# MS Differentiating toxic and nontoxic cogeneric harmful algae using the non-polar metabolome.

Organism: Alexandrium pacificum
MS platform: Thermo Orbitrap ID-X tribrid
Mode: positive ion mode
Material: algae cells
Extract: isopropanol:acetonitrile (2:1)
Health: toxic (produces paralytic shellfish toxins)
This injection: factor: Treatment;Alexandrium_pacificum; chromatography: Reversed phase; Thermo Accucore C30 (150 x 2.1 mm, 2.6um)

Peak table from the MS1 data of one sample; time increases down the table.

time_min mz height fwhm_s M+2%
6.52 622.661 8.3e5 4 -
6.52 1238.049 8.1e5 3 -
6.52 612.592 6.1e5 3 -
6.52 948.728 5.1e5 6 -
6.53 927.669 9.8e5 7 26
6.53 769.575 9.0e5 3 -
6.53 792.614 7.1e5 3 -
6.53 688.588 6.1e5 4 -
6.53 636.677 5.5e5 4 -
6.53 579.582 5.5e5 3 -
6.53 667.527 5.2e5 3 -
6.53 642.603 4.7e5 4 -
6.54 662.572 3.5e6 3 9
6.54 895.621 2.1e6 3 20
6.54 918.698 1.3e6 3 -
6.54 950.745 7.9e5 9 35
6.54 856.703 7.5e5 4 -
6.54 934.770 7.4e5 7 -
6.54 1007.810 6.1e5 4 -
6.54 954.718 5.8e5 8 -
6.54 948.786 5.8e5 10 -
6.54 748.567 5.5e5 8 -
6.54 998.838 4.9e5 3 -
6.54 937.732 4.8e5 4 -
6.55 1254.866 1.6e6 3 37
6.55 876.672 9.7e5 15 -
6.55 1233.863 6.8e5 4 -
6.56 826.713 1.8e6 4 13
6.56 1355.806 7.0e5 4 -
6.56 1372.832 6.8e5 4 28
6.56 1048.854 5.6e5 4 -
6.56 868.703 5.6e5 4 -
6.57 978.776 1.7e6 4 22
6.57 840.671 1.4e6 4 21
6.57 1006.807 9.4e5 4 -
6.57 1116.771 6.3e5 3 -
6.58 885.600 4.0e6 4 21
6.58 950.723 3.9e6 3 22
6.58 868.645 2.8e6 4 19
6.58 964.739 2.7e6 3 -
6.58 907.656 8.9e5 3 -
6.58 852.672 6.0e5 4 -
6.59 892.645 1.8e6 3 23
6.59 726.640 1.3e6 4 15
6.59 675.604 1.1e6 4 13
6.60 942.739 1.4e6 9 20
6.60 703.564 1.3e6 4 -
6.60 832.645 5.6e5 3 -
6.60 972.786 5.0e5 4 -
6.61 944.755 4.3e6 3 15
6.61 804.614 3.2e6 3 19
6.61 972.729 1.6e6 10 -
6.61 856.645 1.4e6 4 -
6.61 1012.818 9.5e5 4 -
6.61 701.619 6.6e5 4 -
6.61 1026.833 5.3e5 8 -
6.61 762.625 5.0e5 4 -
6.61 948.728 4.7e5 4 -
6.61 921.679 2.6e6 3 15
6.61 413.266 7.3e5 10 -
6.61 800.604 6.8e5 4 -
6.61 1194.785 4.7e5 4 -
6.62 886.713 1.9e6 4 20
6.62 638.608 1.6e6 4 -
6.62 596.561 1.1e6 4 -
6.62 573.485 8.1e5 3 -
6.62 652.624 6.8e5 4 -
6.62 748.567 5.6e5 3 29
6.63 551.504 2.2e6 4 -
6.63 568.530 2.0e6 4 7
6.63 928.760 8.3e5 3 -
6.64 994.770 4.2e6 4 27
6.64 971.695 3.6e6 4 20
6.64 822.682 1.2e6 4 16
6.64 798.640 1.0e6 5 17
6.64 997.710 7.8e5 4 21
6.65 1062.833 4.6e6 4 21
6.65 1076.849 3.1e6 4 30
6.65 1020.786 1.1e6 4 -
6.65 1386.848 5.7e5 4 26
6.65 1369.821 4.7e5 4 -
6.66 883.643 8.1e5 4 -
6.66 761.641 7.6e5 4 -
6.67 906.776 1.3e6 4 -
6.67 618.525 9.3e5 3 -
6.67 688.588 8.9e5 3 -
6.67 1582.138 8.1e5 3 56
6.67 974.744 6.9e5 3 -
6.67 932.734 5.9e5 5 -
6.67 998.744 5.4e5 20 -
6.67 1144.802 5.1e5 3 -
6.67 862.714 4.9e5 4 -
6.67 855.691 4.9e5 9 -
6.68 1099.709 1.0e6 4 -
6.68 882.718 9.2e5 4 -
6.68 818.630 7.0e5 6 -
6.68 806.687 6.3e5 2 -
6.69 598.577 2.4e6 3 10
6.69 1120.769 1.2e6 3 -
6.69 878.745 7.8e5 4 -
